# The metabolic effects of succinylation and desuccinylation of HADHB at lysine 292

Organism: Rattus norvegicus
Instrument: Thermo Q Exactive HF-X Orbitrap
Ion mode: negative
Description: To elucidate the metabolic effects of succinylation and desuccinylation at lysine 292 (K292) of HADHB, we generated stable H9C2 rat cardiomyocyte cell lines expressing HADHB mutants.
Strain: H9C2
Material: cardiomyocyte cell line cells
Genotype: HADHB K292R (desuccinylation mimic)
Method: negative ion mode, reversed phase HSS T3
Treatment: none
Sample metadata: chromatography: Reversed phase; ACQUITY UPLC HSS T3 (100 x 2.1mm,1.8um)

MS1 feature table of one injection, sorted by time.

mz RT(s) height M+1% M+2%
585.754 216 5.2e5 84 -
878.408 216 4.6e5 - -
153.102 216 4.4e5 - -
245.139 216 3.6e5 - -
154.091 217 4.0e6 9 -
504.202 217 3.7e5 - -
198.081 218 1.7e6 - -
99.044 218 1.3e6 - -
202.053 218 6.2e5 - -
642.292 218 4.8e5 - -
231.124 218 4.5e5 - -
165.054 218 1.1e6 - -
244.984 218 9.2e5 - -
236.092 218 7.8e5 - -
183.065 218 6.1e5 - -
639.331 218 4.7e5 - -
156.073 218 3.9e5 - -
296.951 218 3.5e5 - -
744.847 219 5.7e5 - -
529.948 219 3.6e5 - -
195.065 220 1.1e6 - -
225.007 220 9.6e5 - -
172.142 220 8.6e5 - -
434.160 220 8.1e5 - -
412.067 220 5.5e5 - -
218.006 220 3.5e5 - -
135.044 221 4.7e6 7 -
120.045 221 1.9e6 - -
254.959 221 5.6e5 - -
241.107 221 1.0e6 - -
153.030 221 4.7e5 - -
321.156 221 4.6e5 - -
89.030 221 3.7e5 - -
257.819 221 3.5e5 - -
347.134 222 4.1e5 - -
136.016 223 1.8e6 - -
119.049 223 6.2e5 - -
253.074 223 4.0e5 - -
309.458 224 3.7e5 - -
445.674 224 1.1e6 58 -
892.350 224 6.3e5 - -
106.040 225 1.4e6 - -
136.039 225 8.6e5 - -
627.329 225 6.5e5 - -
207.011 225 5.6e5 - -
529.942 225 4.3e5 - -
171.027 226 1.2e6 - -
187.006 226 7.6e5 - -
513.156 226 5.7e5 - -
96.976 227 8.5e5 - -
202.090 227 7.3e5 - -
476.170 227 4.4e5 - -
307.140 227 3.6e5 - -
228.069 227 7.2e5 - -
299.005 227 4.6e5 - -
282.966 228 7.5e5 - -
155.045 228 6.3e5 - -
627.827 228 5.9e5 68 -
146.024 229 8.8e5 - -
177.091 229 6.2e5 - -
158.126 229 5.6e5 - -
189.033 229 4.3e5 - -
89.030 229 4.0e5 - -
242.176 229 3.8e5 - -
130.956 229 3.6e5 - -
179.034 230 1.1e6 - -
255.009 230 7.8e5 - -
177.055 230 7.8e5 - -
236.970 230 7.6e5 - -
367.173 230 4.0e5 - -
93.034 230 3.2e6 10 -
468.095 230 6.9e5 - -
167.070 230 6.7e5 - -
188.951 230 4.1e5 - -
480.147 230 3.7e5 - -
253.144 230 3.4e5 - -
190.948 230 3.4e5 - -
688.604 231 5.4e5 - -
170.090 231 4.5e5 - -
151.025 232 1.6e6 - -
123.044 232 1.0e6 - -
288.127 232 5.8e5 - -
500.114 232 5.0e5 - -
215.129 232 4.3e5 - -
424.154 232 4.0e5 - -
272.089 232 3.9e5 - -
456.180 232 3.5e5 - -
152.001 233 7.2e5 - -
229.108 233 4.7e5 - -
119.024 233 4.1e5 - -
155.001 234 2.1e6 - -
199.133 234 1.4e6 - -
261.135 234 7.3e5 - -
200.128 234 6.8e5 - -
131.071 235 3.5e6 8 -
345.074 235 8.1e5 - -
217.107 235 7.7e5 - -
201.076 235 4.6e5 - -
181.050 235 4.5e5 - -
140.994 235 4.4e5 - -
548.957 235 3.7e5 - -
239.090 236 6.0e5 - -
210.930 236 5.9e5 - -
175.097 236 5.2e5 - -
201.024 236 7.3e5 - -
371.060 236 6.8e5 - -
494.164 236 6.6e5 - -
644.816 236 5.9e5 - -
166.016 236 4.6e5 - -
321.155 236 4.1e5 - -
182.009 236 3.6e5 - -
85.003 236 3.5e5 - -
530.126 237 1.2e6 - -
871.932 237 9.0e5 91 -
405.088 237 5.9e5 - -
343.087 237 4.6e5 - -
134.024 237 4.6e5 - -
237.076 238 1.3e6 - -
294.480 238 1.0e6 24 -
192.958 238 7.7e5 - -
432.181 238 7.1e5 - -
502.233 238 5.1e5 - -
179.070 239 1.2e6 - -
470.161 239 7.0e5 - -
96.977 239 5.2e5 - -
154.050 239 3.4e5 - -
211.097 240 9.5e5 - -
121.038 240 7.0e5 - -
628.342 240 5.6e5 - -
118.029 240 3.7e5 - -
212.927 240 3.5e5 - -
217.002 241 4.0e6 - -
313.094 241 2.0e6 - -
375.031 241 4.8e5 - -
303.138 241 4.7e5 - -
119.049 242 3.6e5 - -
357.154 243 4.0e6 21 -
333.111 243 1.9e6 - -
139.039 243 6.9e5 - -
155.107 243 5.7e5 - -
892.364 243 4.7e5 - -
255.087 243 4.6e5 - -
153.091 243 4.3e5 - -
215.198 243 4.1e5 - -
253.107 243 3.7e5 - -
97.065 243 1.1e6 - -
141.091 243 6.4e5 - -
143.990 243 3.4e5 - -
113.060 244 1.8e6 - -
189.113 244 1.3e6 - -
398.947 246 9.3e5 - -
193.050 246 7.2e5 - -
558.986 246 4.6e6 34 -
317.002 246 4.2e6 17 -
233.991 246 3.5e6 - -
292.959 246 3.4e6 - -
248.979 246 3.4e6 - -
314.967 246 2.8e6 - -
300.971 246 2.7e6 - -
90.034 246 2.5e6 - -
354.958 246 2.0e6 - -
297.001 246 1.8e6 - -
249.987 246 1.6e6 - -
250.995 246 1.5e6 - -
294.956 246 1.4e6 - -
151.996 246 1.4e6 - -
341.985 246 1.4e6 - -
360.992 246 1.3e6 - -
219.022 246 1.3e6 - -
119.038 246 9.0e5 - -
238.992 246 8.7e5 - -
336.949 246 7.7e5 - -
209.046 246 7.1e5 - -
256.982 246 6.6e5 - -
282.251 246 6.3e5 - -
176.092 246 5.7e5 - -
492.991 247 2.0e6 - -
580.966 247 1.2e6 - -
316.962 247 1.1e6 - -
94.980 247 9.5e5 - -
227.057 248 4.4e6 - -
201.017 248 3.8e6 - -
203.014 248 1.4e6 - -
151.005 248 2.8e6 - -
242.039 248 2.0e6 - -
285.074 249 2.5e6 - -
384.049 249 2.5e6 - -
223.074 249 2.2e6 - -
149.076 249 2.0e6 - -
101.060 249 1.9e6 - -
106.980 249 1.3e6 - -
239.077 251 4.2e6 - -
126.431 251 2.7e6 - -
125.690 251 2.5e6 - -
222.048 251 1.8e6 - -
105.018 251 1.8e6 - -
284.049 251 1.6e6 - -
82.070 251 4.9e6 - -
256.235 251 4.0e6 - -
224.037 251 3.5e6 - -
